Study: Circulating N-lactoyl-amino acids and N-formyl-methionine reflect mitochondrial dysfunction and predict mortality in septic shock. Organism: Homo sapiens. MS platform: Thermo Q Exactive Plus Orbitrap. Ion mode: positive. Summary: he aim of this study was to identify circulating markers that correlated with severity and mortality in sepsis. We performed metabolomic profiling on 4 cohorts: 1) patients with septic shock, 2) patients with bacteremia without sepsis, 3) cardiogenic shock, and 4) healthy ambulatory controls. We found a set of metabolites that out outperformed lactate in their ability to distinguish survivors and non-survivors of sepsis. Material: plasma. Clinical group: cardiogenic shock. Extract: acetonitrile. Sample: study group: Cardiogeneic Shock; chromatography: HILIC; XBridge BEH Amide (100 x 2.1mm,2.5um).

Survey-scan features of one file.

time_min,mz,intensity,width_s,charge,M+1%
5.80,534.976,6.8e5,9,-,-
5.80,710.962,6.6e5,8,-,-
5.80,616.978,6.3e5,9,-,-
5.80,546.956,6.2e5,9,-,-
5.80,486.488,6.1e5,7,-,-
5.80,776.990,6.1e5,9,-,-
5.80,855.503,6.0e5,8,-,-
5.80,580.973,5.2e5,15,-,-
5.80,78.107,5.1e5,5,-,-
5.80,949.485,4.7e5,7,2,121
5.80,800.951,4.5e5,10,-,-
5.80,506.476,4.4e5,5,-,-
5.80,640.939,4.2e5,16,-,-
5.80,505.955,4.0e5,7,-,-
5.80,858.991,4.0e5,8,-,-
5.80,761.518,3.9e5,16,-,-
5.80,739.982,3.9e5,8,-,-
5.80,882.954,2.6e5,7,-,-
5.80,598.991,2.4e5,9,-,-
5.80,80.948,2.3e5,7,-,-
5.80,745.624,2.2e5,30,-,-
5.80,108.249,2.1e5,29,-,-
5.80,188.398,1.6e5,7,-,-
5.82,896.002,1.2e6,7,-,-
5.82,867.985,1.2e6,16,-,-
5.82,720.017,1.1e6,10,-,-
5.82,744.478,8.7e5,17,-,-
5.82,418.989,7.9e5,18,-,-
5.82,128.948,7.4e5,11,-,-
5.82,527.991,7.3e5,15,-,-
5.82,792.965,5.9e5,7,-,-
5.82,587.957,5.6e5,10,-,-
5.82,867.483,5.5e5,14,-,-
5.82,500.992,5.3e5,17,-,-
5.82,751.962,5.3e5,7,-,-
5.82,908.483,5.2e5,13,-,-
5.82,679.515,5.1e5,8,-,-
5.82,681.941,4.9e5,7,-,-
5.82,896.503,4.5e5,11,-,-
5.82,704.980,4.5e5,8,-,-
5.82,763.943,4.4e5,7,-,-
5.82,874.969,4.2e5,10,-,-
5.82,244.954,3.8e5,23,-,-
5.82,87.218,3.7e5,5,-,-
5.82,674.956,3.5e5,8,-,-
5.82,843.521,3.5e5,14,-,-
5.82,93.667,3.2e5,14,-,-
5.82,964.957,2.9e5,10,-,-
5.82,87.749,2.3e5,21,-,-
5.82,821.985,2.3e5,10,-,-
5.82,556.008,2.1e5,8,-,-
5.82,185.609,1.7e5,6,-,-
5.84,960.965,7.7e5,14,2,59
5.84,773.499,7.0e5,9,2,70
5.84,662.976,5.3e5,16,-,-
5.84,251.983,4.8e5,8,-,-
5.84,669.959,4.2e5,9,-,-
5.84,187.010,3.6e5,28,-,-
5.84,517.934,2.2e5,8,-,-
5.84,722.942,2.2e5,11,-,-
5.86,267.110,6.1e5,5,-,-
5.86,365.105,6.1e5,5,-,-
5.86,268.953,2.8e5,22,-,-
5.86,128.946,2.3e5,13,-,-
5.88,251.137,7.7e5,6,-,-
5.88,269.022,5.8e5,30,-,-
5.88,333.139,4.7e5,5,-,-
5.90,765.062,1.2e6,7,-,-
5.90,625.016,1.1e6,5,-,-
5.90,707.020,1.1e6,5,-,-
5.90,540.991,9.4e5,6,-,-
5.90,789.023,9.3e5,5,-,-
5.90,207.014,9.1e5,6,-,-
5.90,756.459,7.3e5,17,-,-
5.90,847.065,6.8e5,6,-,-
5.90,90.977,6.6e5,33,-,-
5.90,663.996,6.4e5,5,-,-
5.90,871.026,6.0e5,5,-,-
5.90,499.990,5.4e5,6,-,-
5.90,929.065,4.9e5,5,-,-
5.90,675.976,4.4e5,5,-,-
5.90,757.979,2.8e5,6,-,-
5.90,966.024,2.5e5,10,-,-
5.92,543.014,1.2e6,5,-,-
5.92,104.987,9.5e5,22,-,-
5.92,441.094,9.0e5,5,-,-
5.92,529.010,8.9e5,5,-,-
5.92,581.992,8.8e5,6,-,-
5.92,377.029,6.7e5,5,-,-
5.92,459.031,6.6e5,5,-,-
5.92,652.015,6.5e5,6,-,-
5.92,622.997,6.2e5,5,-,-
5.92,523.098,5.8e5,5,-,-
5.92,105.004,5.8e5,5,-,-
5.92,745.999,5.7e5,5,-,-
5.92,593.973,5.2e5,5,-,-
5.92,734.018,5.0e5,6,-,-
5.92,552.972,4.9e5,5,-,-
5.92,511.971,4.5e5,5,-,-
5.92,371.020,4.4e5,6,-,-
5.92,603.035,3.7e5,5,-,-
5.92,555.000,3.4e5,13,-,-
5.92,278.944,2.8e5,20,-,-
5.92,868.993,2.6e5,9,-,-
5.92,566.974,2.2e5,7,-,-
5.93,364.047,3.6e5,9,-,-
5.93,87.218,2.6e5,7,-,-
5.93,682.020,1.5e5,10,-,-
5.95,156.077,1.1e6,9,-,-
5.95,282.044,6.7e5,11,-,-
5.95,147.022,6.4e5,33,-,-
5.95,226.976,4.4e5,31,-,-
5.95,271.422,3.6e5,18,-,-
5.97,232.017,1.1e6,7,-,-
5.97,399.033,1.1e6,7,-,-
5.97,481.036,1.0e6,6,-,-
5.97,106.050,7.5e5,6,-,-
5.97,563.039,7.2e5,6,-,-
5.97,645.042,6.1e5,5,-,-
5.97,396.023,5.8e5,5,-,-
5.97,337.981,5.0e5,7,-,-
5.97,715.957,4.8e5,17,-,-
5.97,560.029,4.7e5,5,-,-
5.97,478.026,4.1e5,8,-,-
5.97,419.984,3.5e5,5,-,-
5.97,587.000,3.5e5,5,-,-
5.97,669.003,2.6e5,6,-,-
5.97,114.066,2.4e5,10,-,-
5.97,642.032,2.4e5,6,-,-
5.97,474.001,2.4e5,13,-,-
5.99,340.991,8.4e5,6,-,-
5.99,257.009,7.6e5,7,-,-
5.99,105.029,6.3e5,7,-,-
5.99,105.006,5.8e5,9,-,-
5.99,422.994,5.2e5,8,-,-
5.99,504.998,3.5e5,6,-,-
5.99,187.083,3.1e5,7,-,-
5.99,175.006,2.7e5,7,-,-
5.99,187.024,2.7e5,31,-,-
5.99,258.988,2.1e5,5,-,-
6.01,155.043,9.9e5,8,-,-
6.01,133.061,7.0e5,8,-,-
6.01,259.028,6.6e5,8,-,-
6.01,109.026,3.9e5,5,-,-
6.01,78.107,3.6e5,5,-,-
6.01,510.937,3.6e5,21,-,-
6.01,423.034,2.9e5,7,-,-
6.01,587.040,2.5e5,6,-,-
6.01,281.009,2.5e5,6,-,-
6.01,253.974,2.2e5,11,-,-
6.01,956.406,1.5e5,7,-,-
6.03,341.031,9.3e5,7,-,-
6.03,362.095,7.1e5,7,-,-
6.03,645.434,4.5e5,23,-,-
6.03,106.972,3.3e5,36,-,-
6.03,505.037,3.1e5,6,-,-
6.03,360.947,2.0e5,16,-,-
6.03,105.065,1.7e5,20,-,-
6.03,574.964,1.6e5,8,-,-
6.05,656.914,1.1e6,21,-,-
6.05,217.082,9.3e5,5,-,-
6.05,750.897,9.2e5,20,-,-
6.05,261.046,8.5e5,5,-,-
6.05,128.960,6.7e5,23,-,-
6.05,239.014,5.6e5,5,-,-
6.05,873.902,4.7e5,20,-,-
6.05,862.422,3.7e5,17,-,-
6.05,639.873,2.5e5,10,-,-
6.05,400.903,2.4e5,13,-,-
6.05,915.404,2.4e5,6,-,-
6.05,123.003,1.6e5,10,-,-
6.07,586.891,9.0e5,14,-,-
6.07,615.912,8.8e5,18,2,41
6.07,105.008,3.9e5,16,-,-
6.07,721.876,3.7e5,7,-,-
6.07,844.882,3.2e5,9,-,-
6.07,269.044,2.8e5,9,-,-
6.07,493.409,1.9e5,9,-,-
6.07,856.862,1.7e5,8,-,-
6.07,208.939,1.6e5,8,-,-
6.09,294.939,6.6e5,21,-,-
6.09,253.999,5.4e5,5,-,-
6.09,318.900,3.6e5,9,-,-
6.09,214.056,2.7e5,25,-,-
6.09,340.882,2.4e5,13,-,-
6.09,938.863,2.3e5,8,-,-
6.11,832.900,1.2e6,21,-,-
6.11,176.103,1.1e6,5,-,-
6.11,668.894,9.6e5,20,-,-
6.11,384.073,9.5e5,6,-,-
6.11,697.915,9.1e5,17,-,-
6.11,296.009,9.0e5,5,-,-
6.11,302.070,8.5e5,5,-,-
6.11,791.899,5.8e5,15,-,-
6.11,709.895,5.3e5,18,-,-
6.11,548.079,4.9e5,5,-,-
6.11,627.892,4.9e5,16,-,-
6.11,159.076,4.5e5,5,-,-
6.11,630.082,4.4e5,5,-,-
6.11,378.012,4.0e5,5,-,-
